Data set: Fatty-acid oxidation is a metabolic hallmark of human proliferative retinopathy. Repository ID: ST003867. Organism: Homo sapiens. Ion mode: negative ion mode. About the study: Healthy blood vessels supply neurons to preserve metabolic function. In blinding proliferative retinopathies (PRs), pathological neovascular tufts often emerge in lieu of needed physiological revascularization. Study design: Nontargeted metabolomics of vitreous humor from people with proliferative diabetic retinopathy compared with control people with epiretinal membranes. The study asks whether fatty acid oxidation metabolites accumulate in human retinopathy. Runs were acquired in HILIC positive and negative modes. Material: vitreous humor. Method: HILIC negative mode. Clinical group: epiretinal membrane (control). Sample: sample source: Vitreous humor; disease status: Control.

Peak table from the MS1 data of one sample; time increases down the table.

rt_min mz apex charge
1.30 205.036 7.2e5 1
1.30 141.001 2.2e5 -
1.30 247.041 7.9e5 -
1.30 109.996 6.2e5 -
1.30 75.009 3.9e5 -
1.30 71.014 2.5e5 -
1.30 111.009 2.0e5 -
1.31 78.967 1.7e5 -
1.31 175.036 3.6e5 -
1.31 73.029 2.2e5 -
1.31 135.066 2.0e5 -
1.31 111.001 1.4e5 -
1.32 143.035 1.6e5 -
1.33 110.993 4.7e5 -
1.33 121.030 2.0e5 -
1.33 141.001 2.0e5 -
1.33 212.059 1.8e5 -
1.33 83.014 1.7e5 -
1.33 91.985 1.4e5 -
1.33 221.067 1.3e5 -
1.34 78.967 1.7e5 -
1.34 176.976 1.6e5 -
1.34 175.036 3.3e5 -
1.34 124.012 1.8e5 -
1.35 100.934 1.7e6 -
1.35 119.017 1.2e6 -
1.35 92.982 1.4e5 -
1.35 207.060 1.4e5 -
1.35 129.019 6.5e5 -
1.35 77.970 2.2e5 -
1.35 178.087 1.7e5 -
1.35 190.999 1.5e5 -
1.35 84.009 1.5e5 -
1.36 110.993 4.2e5 -
1.36 281.055 2.0e5 -
1.36 163.007 1.9e5 -
1.36 202.072 1.3e5 -
1.36 148.989 2.1e5 -
1.36 83.014 1.9e5 -
1.37 245.078 9.0e5 -
1.37 169.018 2.4e5 -
1.37 286.047 1.7e5 -
1.37 110.000 1.7e5 -
1.37 163.054 1.4e5 -
1.38 121.051 4.6e5 -
1.38 151.061 4.6e5 -
1.38 175.037 3.3e5 -
1.38 78.967 1.4e5 -
1.38 127.051 1.4e5 -
1.39 116.072 2.2e5 -
1.39 101.024 1.1e6 -
1.39 165.077 9.2e5 -
1.40 71.014 2.9e5 -
1.41 414.255 1.3e5 -
1.41 129.019 2.3e5 -
1.43 90.986 1.5e6 -
1.43 163.007 2.2e5 -
1.45 371.138 3.9e5 1
1.45 201.035 3.1e5 -
1.45 175.036 2.8e5 -
1.45 141.001 1.9e5 -
1.46 90.986 1.4e6 -
1.46 163.068 2.0e5 -
1.46 101.934 1.9e5 -
1.46 123.012 1.5e6 -
1.46 199.038 9.2e5 -
1.47 321.102 2.6e5 -
1.47 194.940 1.7e5 -
1.47 76.970 1.6e6 -
1.47 71.014 3.4e5 -
1.47 265.075 2.7e5 -
1.47 257.078 2.2e5 -
1.48 224.027 2.0e5 -
1.48 90.986 1.2e6 -
1.48 212.062 4.3e5 -
1.48 233.155 3.1e5 1
1.48 175.037 2.8e5 -
1.48 225.025 2.4e5 -
1.48 212.055 1.4e5 -
1.49 353.128 6.0e5 -
1.49 165.065 3.1e5 -
1.49 100.934 1.2e6 -
1.49 224.032 3.2e5 -
1.49 101.024 1.2e6 -
1.49 339.112 6.8e5 -
1.49 125.036 1.7e5 -
1.50 142.020 6.3e5 -
1.50 245.064 3.3e5 -
1.50 141.001 2.0e5 -
1.50 119.035 2.7e5 -
1.51 328.133 5.8e5 -
1.51 315.021 1.3e5 -
1.52 301.006 4.0e5 -
1.52 209.067 1.7e6 -
1.52 241.039 4.7e5 -
1.52 185.043 3.9e5 -
1.53 90.986 1.2e6 -
1.53 71.014 5.4e5 -
1.54 101.024 1.4e6 -
1.54 264.160 3.8e5 1
1.54 147.030 1.6e5 -
1.54 155.947 2.4e5 -
1.55 141.001 1.9e5 -
1.55 90.986 1.2e6 -
1.55 212.061 3.4e5 -
1.55 210.070 1.5e5 -
1.56 214.079 3.5e5 1
1.56 142.066 2.0e5 -
1.56 163.054 1.5e5 -
1.57 161.046 4.3e5 -
1.57 137.036 2.3e5 -
1.57 83.014 1.6e5 -
1.57 186.056 3.8e5 -
1.58 131.035 4.1e5 -
1.58 152.065 2.2e5 -
1.58 141.001 1.9e5 -
1.58 83.014 1.4e5 -
1.59 71.014 9.2e5 -
1.59 256.059 1.7e5 -
1.59 90.986 1.4e6 -
1.60 175.036 2.7e5 -
1.60 175.037 2.3e5 -
1.60 127.001 7.2e5 -
1.60 130.944 7.1e5 -
1.61 71.014 1.1e6 -
1.61 101.934 1.6e5 -
1.62 153.017 1.6e5 -
1.63 71.014 1.2e6 -
1.64 306.058 3.5e5 1
1.64 90.986 1.4e6 -
1.64 101.024 1.4e6 -
1.64 134.973 1.3e5 -
1.65 76.970 1.7e6 -
1.65 119.035 1.2e6 -
1.65 143.035 1.1e6 -
1.65 141.001 2.0e5 -
1.65 111.020 1.6e6 1
1.65 127.001 7.8e5 -
1.65 209.074 1.5e5 -
1.65 181.010 1.3e5 -
1.66 302.045 1.9e5 -
1.66 114.028 1.6e5 -
1.66 130.944 6.2e5 -
1.67 110.993 2.1e5 -
1.67 154.948 1.6e6 -
1.67 279.039 6.2e5 -
1.68 281.036 2.0e5 -
1.69 95.014 3.7e5 -
1.69 125.024 2.4e5 -
1.69 115.040 1.6e5 -
1.69 131.035 8.8e5 -
1.69 87.009 4.6e5 -
1.70 182.075 3.3e5 -
1.70 303.084 1.4e5 -
1.70 156.013 9.1e5 -
1.70 130.944 7.2e5 -
1.70 153.017 4.7e5 -
1.70 212.089 3.5e5 -
1.70 125.024 3.1e5 -
1.71 127.001 8.3e5 -
1.71 130.087 2.1e5 -
1.71 90.986 1.1e6 -
1.72 131.035 1.2e6 -
1.72 217.048 2.6e5 -
1.72 179.047 1.4e5 -
1.72 142.020 6.3e5 -
1.72 83.014 2.4e5 -
1.74 94.981 1.7e6 -
1.74 76.970 1.2e6 -
1.74 125.024 4.9e5 -
1.75 141.001 1.9e5 -
1.75 138.020 1.5e5 -
1.76 212.086 8.1e5 -
1.76 148.991 4.5e5 -
1.77 109.996 2.0e5 -
1.77 100.934 1.7e6 -
1.77 125.024 5.3e5 -
1.77 84.009 1.8e5 -
1.78 76.970 1.0e6 -
1.78 101.934 2.2e5 -
1.78 87.009 1.6e6 -
1.79 238.039 2.0e5 -
1.80 90.028 9.5e5 -
1.80 83.014 6.7e5 -
1.80 120.038 5.4e5 -
1.80 95.014 1.3e6 -
1.81 179.048 3.6e5 -
1.81 141.001 1.9e5 -
1.81 94.981 1.3e6 -
1.81 89.027 1.5e5 -
1.81 123.012 1.0e6 -
1.81 125.024 8.8e5 -
1.82 91.029 2.2e5 -
1.82 264.160 1.7e5 -
1.83 100.934 1.6e6 -
1.83 255.144 1.9e5 -
1.83 83.014 7.4e5 -
1.84 127.001 7.4e5 -
1.84 125.024 1.3e6 -
1.84 212.066 8.8e5 -
